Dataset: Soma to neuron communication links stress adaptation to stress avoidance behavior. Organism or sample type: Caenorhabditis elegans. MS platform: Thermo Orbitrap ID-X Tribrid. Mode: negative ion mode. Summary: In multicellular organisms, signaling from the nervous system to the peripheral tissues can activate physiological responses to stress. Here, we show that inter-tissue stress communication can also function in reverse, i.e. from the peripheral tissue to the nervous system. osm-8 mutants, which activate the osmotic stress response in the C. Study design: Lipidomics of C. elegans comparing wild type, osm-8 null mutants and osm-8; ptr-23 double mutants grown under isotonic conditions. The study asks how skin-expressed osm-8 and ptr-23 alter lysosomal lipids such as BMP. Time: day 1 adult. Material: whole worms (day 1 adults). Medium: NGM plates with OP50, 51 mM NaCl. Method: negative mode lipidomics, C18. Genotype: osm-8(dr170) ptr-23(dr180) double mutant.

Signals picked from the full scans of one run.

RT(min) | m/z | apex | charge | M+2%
16.55 | 758.5223 | 1.3e5 | - | -
16.55 | 1484.1434 | 9.7e4 | - | -
16.55 | 455.2283 | 8.0e4 | - | -
16.55 | 311.1135 | 6.9e4 | - | -
16.55 | 301.0928 | 6.7e4 | - | -
16.55 | 353.3059 | 6.0e4 | - | -
16.55 | 302.1689 | 5.5e4 | - | -
16.55 | 545.2602 | 5.4e4 | - | -
16.55 | 357.2644 | 5.3e4 | - | -
16.55 | 257.2396 | 5.2e4 | - | -
16.55 | 415.3060 | 5.0e4 | - | -
16.55 | 446.2475 | 4.5e4 | - | -
16.58 | 730.5993 | 3.6e5 | 1 | -
16.58 | 754.6186 | 3.4e5 | 1 | -
16.58 | 297.0470 | 2.6e5 | - | -
16.58 | 654.5677 | 2.3e5 | - | -
16.58 | 1480.1085 | 2.0e5 | 1 | 52
16.58 | 403.2698 | 8.2e4 | - | -
16.58 | 698.5930 | 7.4e4 | - | -
16.58 | 589.3227 | 7.2e4 | - | -
16.58 | 490.2736 | 5.4e4 | - | -
16.58 | 376.1691 | 4.9e4 | - | -
16.58 | 683.1011 | 4.8e4 | - | -
16.60 | 844.6449 | 2.6e5 | 1 | -
16.60 | 435.2233 | 1.9e5 | - | -
16.60 | 301.2172 | 7.7e4 | - | -
16.60 | 434.2110 | 6.9e4 | - | -
16.60 | 563.2709 | 5.5e4 | - | -
16.63 | 413.2178 | 1.4e5 | - | -
16.63 | 316.1482 | 6.6e4 | - | -
16.63 | 509.2602 | 6.1e4 | - | -
16.63 | 455.3375 | 5.5e4 | - | -
16.63 | 549.2552 | 5.3e4 | - | -
16.63 | 443.3011 | 5.2e4 | - | -
16.65 | 791.5540 | 1.8e5 | - | -
16.65 | 892.5645 | 8.9e4 | - | -
16.65 | 668.5109 | 8.8e4 | - | -
16.65 | 529.3015 | 6.0e4 | - | -
16.65 | 334.1588 | 5.7e4 | - | -
16.68 | 1372.1629 | 2.4e5 | - | -
16.68 | 814.6408 | 2.1e5 | - | -
16.68 | 732.5995 | 1.5e5 | - | -
16.68 | 374.1898 | 7.4e4 | - | -
16.68 | 453.2339 | 5.9e4 | - | -
16.68 | 270.2518 | 5.6e4 | - | -
16.68 | 321.1918 | 4.8e4 | - | -
16.71 | 808.5856 | 2.1e5 | - | -
16.71 | 365.2673 | 8.8e4 | - | -
16.71 | 369.1552 | 8.2e4 | - | -
16.71 | 561.2917 | 5.8e4 | - | -
16.71 | 479.2497 | 5.4e4 | - | -
16.73 | 626.5476 | 2.0e5 | 1 | -
16.73 | 840.5723 | 1.8e5 | 1 | -
16.73 | 639.5205 | 1.6e5 | - | -
16.73 | 780.5890 | 1.5e5 | - | -
16.73 | 664.5879 | 1.1e5 | - | -
16.73 | 900.6692 | 9.4e4 | - | -
16.73 | 393.2126 | 6.5e4 | - | -
16.73 | 387.2749 | 4.9e4 | - | -
16.73 | 309.2798 | 4.8e4 | - | -
16.76 | 907.7109 | 3.3e5 | - | -
16.76 | 836.5789 | 7.9e4 | - | -
16.76 | 383.2436 | 7.8e4 | - | -
16.76 | 435.2596 | 6.7e4 | - | -
16.76 | 335.1710 | 5.5e4 | - | -
16.78 | 704.5592 | 3.7e5 | 1 | -
16.78 | 834.6220 | 2.5e5 | 1 | -
16.78 | 1490.1516 | 2.2e5 | 1 | -
16.78 | 311.1863 | 1.4e5 | - | -
16.78 | 940.6694 | 1.4e5 | - | -
16.78 | 887.6820 | 1.3e5 | - | -
16.78 | 727.5726 | 1.2e5 | - | -
16.78 | 1373.1699 | 1.0e5 | - | -
16.78 | 515.2495 | 8.5e4 | - | -
16.78 | 295.2278 | 7.4e4 | - | -
16.78 | 531.3173 | 6.9e4 | - | -
16.78 | 359.2436 | 6.5e4 | - | -
16.78 | 340.2935 | 5.3e4 | - | -
16.78 | 367.2487 | 5.2e4 | - | -
16.78 | 403.1606 | 5.2e4 | - | -
16.78 | 360.1742 | 5.0e4 | - | -
16.78 | 459.2959 | 4.6e4 | - | -
16.81 | 1486.1545 | 1.8e5 | 1 | -
16.81 | 703.5516 | 1.6e5 | - | -
16.81 | 441.3219 | 8.3e4 | - | -
16.81 | 299.2227 | 8.0e4 | - | -
16.81 | 397.3320 | 7.8e4 | - | -
16.81 | 505.2289 | 6.9e4 | - | -
16.81 | 1460.1421 | 6.8e4 | - | -
16.81 | 425.2904 | 6.3e4 | - | -
16.81 | 575.3436 | 6.2e4 | - | -
16.81 | 535.3123 | 6.2e4 | - | -
16.81 | 429.1763 | 6.0e4 | - | -
16.81 | 355.2486 | 5.7e4 | - | -
16.81 | 455.2284 | 5.7e4 | - | -
16.81 | 485.2754 | 5.3e4 | - | -
16.81 | 591.3020 | 5.2e4 | - | -
16.81 | 353.1602 | 5.1e4 | - | -
16.81 | 448.2268 | 5.0e4 | - | -
16.81 | 457.3170 | 4.7e4 | - | -
16.83 | 730.5325 | 3.8e5 | 1 | -
16.83 | 848.6373 | 2.4e5 | 1 | -
16.83 | 1484.1399 | 1.6e5 | 1 | -
16.83 | 503.2858 | 1.5e5 | - | -
16.83 | 385.2229 | 1.2e5 | - | -
16.83 | 330.1638 | 7.5e4 | - | -
16.83 | 559.3121 | 7.1e4 | - | -
16.83 | 411.3113 | 6.8e4 | - | -
16.83 | 425.3268 | 6.7e4 | - | -
16.83 | 257.1756 | 6.3e4 | - | -
16.83 | 427.3062 | 6.1e4 | - | -
16.83 | 521.2601 | 5.8e4 | - | -
16.83 | 357.1186 | 5.6e4 | - | -
16.83 | 315.2176 | 5.6e4 | - | -
16.83 | 339.1809 | 5.4e4 | - | -
16.83 | 467.3740 | 5.3e4 | - | -
16.83 | 429.2855 | 5.3e4 | - | -
16.83 | 573.2912 | 5.3e4 | - | -
16.83 | 339.2537 | 5.2e4 | - | -
16.83 | 254.2205 | 4.9e4 | - | -
16.83 | 474.2424 | 4.8e4 | - | -
16.83 | 411.2021 | 4.7e4 | - | -
16.86 | 957.6869 | 3.5e5 | 1 | -
16.86 | 641.5180 | 3.1e5 | 1 | -
16.86 | 427.1970 | 7.3e4 | - | -
16.86 | 794.5743 | 6.7e4 | - | -
16.86 | 441.2491 | 6.5e4 | - | -
16.86 | 397.2228 | 6.5e4 | - | -
16.86 | 301.0928 | 5.8e4 | - | -
16.86 | 851.6404 | 5.4e4 | - | -
16.86 | 383.2072 | 5.3e4 | - | -
16.86 | 369.2279 | 5.1e4 | - | -
16.86 | 551.2708 | 5.1e4 | - | -
16.86 | 413.3269 | 5.0e4 | - | -
16.86 | 420.2318 | 5.0e4 | - | -
16.86 | 393.1763 | 4.9e4 | - | -
16.86 | 483.3323 | 4.8e4 | - | -
16.88 | 796.5851 | 3.0e5 | - | -
16.88 | 878.6598 | 1.2e5 | - | -
16.88 | 894.5805 | 8.8e4 | - | -
16.88 | 311.1500 | 8.5e4 | - | -
16.88 | 912.6688 | 7.8e4 | - | -
16.88 | 385.1502 | 7.5e4 | - | -
16.88 | 595.5419 | 7.3e4 | - | -
16.88 | 274.1376 | 6.9e4 | - | -
16.88 | 413.2905 | 6.8e4 | - | -
16.88 | 431.2645 | 4.9e4 | - | -
16.91 | 743.6066 | 3.0e5 | 1 | -
16.91 | 866.5886 | 1.0e5 | - | -
16.91 | 471.2596 | 7.7e4 | - | -
16.91 | 481.2289 | 4.7e4 | - | -
16.93 | 882.6581 | 2.9e5 | 1 | -
16.93 | 866.6480 | 2.2e5 | 1 | -
16.93 | 746.5700 | 1.9e5 | - | -
16.93 | 782.6058 | 1.4e5 | - | -
16.93 | 563.3070 | 5.1e4 | - | -
16.96 | 972.6954 | 3.9e5 | 1 | -
16.96 | 893.6671 | 3.5e5 | - | -
16.98 | 798.5620 | 1.2e5 | - | -
16.98 | 487.2183 | 5.1e4 | - | -
17.01 | 838.5933 | 3.6e5 | 1 | -
17.01 | 822.6010 | 2.6e5 | 1 | -
17.01 | 989.7134 | 7.3e4 | 1 | -
17.01 | 314.0099 | 5.4e4 | - | -
17.01 | 429.2857 | 4.6e4 | - | -
17.03 | 757.6189 | 3.0e5 | - | -
17.03 | 583.5670 | 2.6e5 | 1 | -
17.03 | 655.5070 | 6.9e4 | - | -
17.03 | 337.2359 | 6.9e4 | - | -
17.03 | 656.5100 | 6.1e4 | - | -
17.03 | 311.1137 | 4.4e4 | - | -
17.06 | 365.2670 | 1.4e5 | - | -
17.06 | 995.7268 | 1.1e5 | - | -
17.06 | 846.6575 | 6.7e4 | - | -
17.06 | 798.6007 | 5.4e4 | - | -
17.09 | 860.6933 | 3.0e5 | 1 | -
17.09 | 627.5203 | 9.1e4 | - | -
17.09 | 305.0230 | 5.9e4 | - | -
17.09 | 257.2397 | 5.4e4 | - | -
17.09 | 463.3278 | 4.9e4 | - | -
17.11 | 741.5677 | 6.9e4 | - | -
17.14 | 854.5880 | 2.9e5 | 1 | -
17.14 | 884.6738 | 1.6e5 | - | -
17.14 | 768.5907 | 1.1e5 | - | -
17.16 | 954.6854 | 2.4e5 | - | -
17.16 | 875.6566 | 2.3e5 | - | -
17.16 | 866.3376 | 2.2e5 | - | -
17.19 | 810.6011 | 3.4e5 | 1 | -
17.19 | 900.6686 | 2.8e5 | 1 | -
17.19 | 592.5664 | 2.7e5 | - | -
17.19 | 752.5491 | 1.6e5 | - | -
17.19 | 1396.1698 | 1.4e5 | - | -
17.19 | 848.6932 | 1.4e5 | - | -
17.21 | 698.5929 | 3.0e5 | 1 | -
17.21 | 686.6207 | 2.9e5 | - | -
17.21 | 665.5835 | 2.4e5 | - | -
17.21 | 443.2473 | 2.3e5 | - | -
17.21 | 712.6091 | 1.6e5 | - | -
17.21 | 847.6899 | 1.6e5 | - | -
17.21 | 854.6720 | 1.5e5 | - | -
17.21 | 862.6531 | 1.3e5 | - | -
17.21 | 882.7033 | 9.5e4 | - | -
17.21 | 421.2440 | 6.5e4 | - | -
17.24 | 906.8481 | 2.9e5 | - | -
17.24 | 796.6295 | 2.9e5 | 1 | 22
17.24 | 714.5876 | 2.6e5 | 1 | -
17.24 | 711.5894 | 2.5e5 | - | -
17.24 | 752.6026 | 2.3e5 | - | -
17.24 | 706.6100 | 2.1e5 | - | -
17.24 | 878.8166 | 1.9e5 | - | -
17.24 | 710.5932 | 1.8e5 | - | -
17.24 | 762.5920 | 1.8e5 | - | -
17.24 | 740.6042 | 1.6e5 | - | -
17.24 | 780.6352 | 1.6e5 | - | -
17.24 | 810.6460 | 1.3e5 | - | -
17.24 | 759.5920 | 1.1e5 | - | -
17.24 | 696.5773 | 1.1e5 | - | -
17.24 | 742.6203 | 1.0e5 | - | -
17.26 | 717.5674 | 3.9e5 | - | -
17.26 | 591.3024 | 5.6e4 | - | -
17.26 | 376.1692 | 4.9e4 | - | -
17.29 | 730.5472 | 2.1e5 | - | -
17.29 | 705.5669 | 1.5e5 | - | -
17.29 | 877.6998 | 1.4e5 | - | -
17.31 | 905.7116 | 2.9e5 | - | -
17.31 | 776.6398 | 2.3e5 | - | -
17.31 | 844.6853 | 1.4e5 | - | -
17.31 | 297.2070 | 5.4e4 | - | -
17.34 | 817.6554 | 1.2e5 | - | -
17.34 | 369.1915 | 7.9e4 | - | -
17.34 | 273.1707 | 7.0e4 | - | -
17.34 | 343.2487 | 6.5e4 | - | -
17.34 | 256.1998 | 6.1e4 | - | -
17.34 | 349.1865 | 5.4e4 | - | -
17.34 | 315.2176 | 4.4e4 | - | -
17.36 | 768.5922 | 3.4e5 | 1 | -
17.36 | 921.7270 | 2.3e5 | - | -
17.36 | 708.6145 | 1.8e5 | 1 | -
17.36 | 731.5963 | 1.2e5 | - | -
17.36 | 741.6261 | 1.0e5 | - | -
17.36 | 381.3371 | 9.1e4 | - | -
17.36 | 389.2178 | 9.0e4 | - | -
17.36 | 377.2177 | 8.7e4 | - | -
17.36 | 285.0980 | 8.6e4 | - | -
17.36 | 418.2161 | 7.8e4 | - | -
17.36 | 385.2593 | 7.4e4 | - | -
17.36 | 547.2759 | 7.3e4 | - | -
17.36 | 374.1898 | 7.2e4 | - | -
17.36 | 373.2228 | 7.1e4 | - | -
17.36 | 318.1638 | 6.9e4 | - | -
17.36 | 471.2234 | 6.9e4 | - | -
17.36 | 369.1552 | 6.7e4 | - | -
17.36 | 355.2851 | 6.5e4 | - | -
17.36 | 387.2385 | 6.4e4 | - | -
17.36 | 491.2859 | 5.6e4 | - | -
17.36 | 367.2850 | 5.4e4 | - | -
17.36 | 441.2490 | 5.4e4 | - | -
17.36 | 261.1706 | 4.9e4 | - | -
17.36 | 441.2856 | 4.9e4 | - | -
17.36 | 455.2284 | 4.9e4 | - | -
17.36 | 346.1586 | 4.9e4 | - | -
17.36 | 547.3123 | 4.6e4 | - | -
17.36 | 359.2436 | 4.5e4 | - | -
17.39 | 680.5829 | 4.1e5 | - | -
17.39 | 934.6980 | 3.5e5 | 1 | -
17.39 | 972.6436 | 2.7e5 | - | -
17.39 | 1000.7359 | 1.7e5 | 1 | -
17.39 | 854.5880 | 1.1e5 | - | -
17.39 | 271.1914 | 1.1e5 | - | -
17.39 | 341.2330 | 1.1e5 | - | -
17.39 | 515.2860 | 6.9e4 | - | -
17.39 | 501.2337 | 6.6e4 | - | -
17.39 | 355.1395 | 6.6e4 | - | -
17.39 | 425.3268 | 6.6e4 | - | -
17.39 | 507.2808 | 6.3e4 | - | -
17.39 | 341.2694 | 6.3e4 | - | -
17.39 | 463.2547 | 5.7e4 | - | -
17.39 | 437.2389 | 5.7e4 | - | -
17.39 | 485.2755 | 5.6e4 | - | -
17.39 | 391.2334 | 5.6e4 | - | -
17.39 | 415.2698 | 5.5e4 | - | -
17.39 | 297.1707 | 5.4e4 | - | -
17.39 | 325.1293 | 5.3e4 | - | -
17.39 | 519.3172 | 5.2e4 | - | -
17.39 | 413.2542 | 5.1e4 | - | -
17.39 | 531.2442 | 4.9e4 | - | -
17.39 | 487.2910 | 4.9e4 | - | -
17.39 | 270.2519 | 4.8e4 | - | -
17.39 | 573.2915 | 4.8e4 | - | -
17.39 | 375.2385 | 4.6e4 | - | -
17.41 | 652.5883 | 4.0e5 | - | -
17.41 | 824.5780 | 1.5e5 | - | -
17.41 | 385.2229 | 8.4e4 | - | -
17.41 | 333.1918 | 8.3e4 | - | -
17.41 | 449.2390 | 8.1e4 | - | -
17.41 | 461.2754 | 7.8e4 | - | -
17.41 | 443.2649 | 7.0e4 | - | -
17.41 | 325.2384 | 6.8e4 | - | -
17.41 | 355.2123 | 6.0e4 | - | -
17.41 | 519.2445 | 5.4e4 | - | -
17.41 | 545.2965 | 5.3e4 | - | -
17.41 | 575.3071 | 5.3e4 | - | -
17.41 | 295.1187 | 5.0e4 | - | -
17.41 | 353.1966 | 5.0e4 | - | -
17.41 | 355.2487 | 5.0e4 | - | -
17.41 | 369.2643 | 5.0e4 | - | -
17.41 | 434.2111 | 4.7e4 | - | -
17.41 | 345.1188 | 4.5e4 | - | -
17.41 | 411.3477 | 4.5e4 | - | -
17.44 | 749.5869 | 1.4e5 | - | -
17.44 | 277.1292 | 7.4e4 | - | -
17.44 | 427.1970 | 6.5e4 | - | -
17.44 | 315.1086 | 6.2e4 | - | -
17.44 | 485.2390 | 5.0e4 | - | -
17.44 | 385.1501 | 4.8e4 | - | -
17.47 | 737.6296 | 3.7e5 | 1 | -
17.47 | 971.7030 | 2.5e5 | 1 | 24
17.47 | 880.6037 | 1.8e5 | - | -
17.47 | 313.2383 | 1.1e5 | - | -
17.47 | 892.6753 | 1.0e5 | - | -
17.47 | 623.5724 | 7.6e4 | 1 | -
17.47 | 311.2590 | 5.6e4 | - | -
17.47 | 274.1376 | 5.3e4 | - | -
17.47 | 487.2183 | 5.0e4 | - | -
17.47 | 274.1013 | 4.6e4 | - | -
17.49 | 667.5516 | 3.7e5 | 1 | -
17.49 | 886.6893 | 6.7e4 | - | -
17.49 | 309.1706 | 6.1e4 | - | -
17.49 | 419.2647 | 5.5e4 | - | -
17.49 | 316.1482 | 4.7e4 | - | -
17.49 | 432.2318 | 4.5e4 | - | -
17.52 | 757.6221 | 3.5e5 | 1 | -
17.52 | 844.6862 | 2.8e5 | 1 | -
17.52 | 760.5854 | 2.3e5 | 1 | -
17.52 | 986.7115 | 1.7e5 | - | -
17.54 | 730.5470 | 2.9e5 | 1 | -
17.54 | 759.5353 | 1.5e5 | - | -
17.54 | 703.5283 | 9.6e4 | - | -
17.57 | 770.6063 | 3.8e5 | 1 | -
17.57 | 1003.7295 | 8.3e4 | - | -
17.59 | 796.5757 | 3.6e5 | - | -
17.59 | 750.5861 | 1.2e5 | - | -
17.59 | 787.3763 | 1.1e5 | 1 | -
17.59 | 908.5963 | 9.7e4 | - | -
17.59 | 682.5261 | 7.1e4 | - | -
17.59 | 507.2446 | 5.6e4 | - | -
17.62 | 705.5674 | 1.4e5 | 1 | -
17.62 | 787.6324 | 1.2e5 | - | -
17.64 | 888.6690 | 2.4e5 | - | -
17.64 | 292.1917 | 6.0e4 | - | -
17.67 | 704.5962 | 3.7e5 | - | -
17.67 | 828.6017 | 2.9e5 | - | -
17.67 | 988.7361 | 1.6e5 | 1 | -
17.67 | 783.6134 | 7.7e4 | - | -
17.67 | 283.2278 | 7.1e4 | - | -
17.67 | 272.1220 | 6.0e4 | - | -
17.67 | 349.1501 | 5.7e4 | - | -
17.67 | 399.1658 | 5.4e4 | - | -
17.69 | 769.6192 | 3.7e5 | 1 | -
17.69 | 856.6875 | 2.3e5 | 1 | -
17.69 | 868.6037 | 1.8e5 | 1 | -
17.69 | 722.6301 | 1.2e5 | - | -
17.69 | 383.2799 | 6.9e4 | - | -
17.72 | 826.6759 | 2.7e5 | - | -
17.72 | 889.6722 | 2.7e5 | 1 | -
17.72 | 968.7002 | 2.5e5 | - | -
17.72 | 687.5887 | 2.0e5 | - | -
17.72 | 838.5935 | 1.8e5 | - | -
17.72 | 624.5928 | 1.6e5 | - | -
17.74 | 390.1848 | 6.3e4 | - | -
17.77 | 782.6509 | 3.3e5 | 1 | -
17.77 | 752.6403 | 2.9e5 | - | -
17.77 | 861.7055 | 2.8e5 | 1 | -
17.77 | 1306.2118 | 2.7e5 | - | -
17.77 | 796.6657 | 2.5e5 | - | -
17.77 | 649.5892 | 2.1e5 | - | -
17.77 | 890.8531 | 2.0e5 | - | -
17.77 | 724.6089 | 1.7e5 | 1 | -
17.77 | 297.0470 | 1.7e5 | - | -
17.77 | 419.1920 | 1.1e5 | - | -
17.77 | 754.6549 | 1.1e5 | - | -
17.77 | 740.6410 | 9.1e4 | - | -
17.77 | 455.2647 | 5.6e4 | - | -
17.77 | 896.7177 | 4.8e4 | - | -
17.80 | 682.5986 | 4.0e5 | 1 | -
17.80 | 313.0784 | 3.9e5 | - | -
17.80 | 786.5524 | 2.8e5 | 1 | -
17.80 | 804.4483 | 2.2e5 | - | -
17.80 | 920.8642 | 2.0e5 | - | -
17.80 | 712.6092 | 1.4e5 | 1 | -
17.80 | 726.6255 | 1.2e5 | - | -
17.80 | 852.6916 | 9.0e4 | - | -
17.80 | 892.8324 | 7.7e4 | - | -
17.80 | 521.2602 | 6.3e4 | - | -
17.80 | 441.2128 | 5.0e4 | - | -
17.80 | 435.2596 | 4.8e4 | - | -
17.80 | 531.2444 | 4.6e4 | - | -
17.82 | 918.7240 | 3.6e5 | - | -
17.82 | 728.5595 | 7.3e4 | 1 | -
17.82 | 473.2747 | 6.9e4 | - | -
